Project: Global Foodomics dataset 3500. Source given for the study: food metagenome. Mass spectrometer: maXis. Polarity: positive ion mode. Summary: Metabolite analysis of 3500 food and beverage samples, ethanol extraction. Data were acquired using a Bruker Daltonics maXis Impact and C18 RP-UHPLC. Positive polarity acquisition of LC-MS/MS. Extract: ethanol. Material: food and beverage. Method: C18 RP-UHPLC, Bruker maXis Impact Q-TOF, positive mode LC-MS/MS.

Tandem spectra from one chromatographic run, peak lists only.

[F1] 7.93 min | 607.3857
**LARGE, >40%** 607.386
**MEDIUM, 10-40%** 467.371
**SMALL, <10%** 221.139; 109.103

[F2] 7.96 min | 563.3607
**LARGE, >40%** 563.358
**SMALL, <10%** 560.342; 333.188; 310.306; 282.280

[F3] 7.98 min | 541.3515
**LARGE, >40%** 541.345
**SMALL, <10%** 365.107

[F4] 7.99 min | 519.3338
**LARGE, >40%** 519.333
**SMALL, <10%** 419.225; 377.213; 333.187

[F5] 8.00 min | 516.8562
**LARGE, >40%** 133.090; 89.060

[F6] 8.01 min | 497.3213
**LARGE, >40%** 497.820; 497.321

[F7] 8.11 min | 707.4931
**LARGE, >40%** 707.491
**SMALL, <10%** 365.108

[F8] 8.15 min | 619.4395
**LARGE, >40%** 619.441; 540.006
**MEDIUM, 10-40%** 558.018; 477.991; 475.994; 455.988; 393.970
**SMALL, <10%** 415.975; 413.981; 331.954

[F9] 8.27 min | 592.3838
**LARGE, >40%** 592.380
**SMALL, <10%** 367.247; 184.073; 144.076; 133.084

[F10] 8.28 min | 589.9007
**LARGE, >40%** 587.548
**MEDIUM, 10-40%** 367.246; 133.088

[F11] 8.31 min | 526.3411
**LARGE, >40%** 526.340
**SMALL, <10%** 523.327; 144.078; 89.060

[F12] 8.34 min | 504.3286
**LARGE, >40%** 504.327
**SMALL, <10%** 502.387; 501.384

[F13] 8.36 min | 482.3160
**LARGE, >40%** 482.315
**MEDIUM, 10-40%** 365.100
**SMALL, <10%** 479.289

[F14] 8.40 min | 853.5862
**LARGE, >40%** 853.588
**SMALL, <10%** 365.108

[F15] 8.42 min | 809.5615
**LARGE, >40%** 809.561
**SMALL, <10%** 750.577; 184.075

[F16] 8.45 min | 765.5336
**LARGE, >40%** 765.533
**MEDIUM, 10-40%** 393.261
**SMALL, <10%** 394.269; 365.106

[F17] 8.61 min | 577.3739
**LARGE, >40%** 577.375
**SMALL, <10%** 166.092

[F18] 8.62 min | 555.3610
**LARGE, >40%** 555.361
**SMALL, <10%** 553.388; 553.256

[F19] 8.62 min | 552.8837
**LARGE, >40%** 135.004

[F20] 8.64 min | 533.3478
**LARGE, >40%** 533.347
**SMALL, <10%** 144.078

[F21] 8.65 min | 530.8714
**LARGE, >40%** 135.002

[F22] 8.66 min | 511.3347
**LARGE, >40%** 511.337

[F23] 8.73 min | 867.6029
**LARGE, >40%** 867.600
**SMALL, <10%** 365.105

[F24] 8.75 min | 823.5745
**LARGE, >40%** 823.577
**SMALL, <10%** 365.110

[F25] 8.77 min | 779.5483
**LARGE, >40%** 779.549
**SMALL, <10%** 184.075

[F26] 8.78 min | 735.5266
**LARGE, >40%** 735.525

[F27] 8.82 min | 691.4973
**LARGE, >40%** 691.498
**SMALL, <10%** 365.103

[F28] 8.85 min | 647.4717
**LARGE, >40%** 647.473

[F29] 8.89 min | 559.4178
**LARGE, >40%** 559.418
**SMALL, <10%** 365.110

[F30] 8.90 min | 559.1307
**LARGE, >40%** 559.131
**SMALL, <10%** 357.068; 299.064; 287.011; 224.062

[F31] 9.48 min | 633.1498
**LARGE, >40%** 633.150
**SMALL, <10%** 361.029; 357.068; 356.072; 301.060; 300.063; 299.060; 225.058; 224.068; 223.063

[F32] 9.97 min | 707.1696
**LARGE, >40%** 707.169
**SMALL, <10%** 365.107

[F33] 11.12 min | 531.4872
**LARGE, >40%** 531.486; 365.106
**SMALL, <10%** 366.111; 237.982; 215.998

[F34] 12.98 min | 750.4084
**LARGE, >40%** 711.383; 710.385; 709.380
**MEDIUM, 10-40%** 712.382; 317.878
**SMALL, <10%** 709.283; 641.273; 365.105; 195.970; 135.003
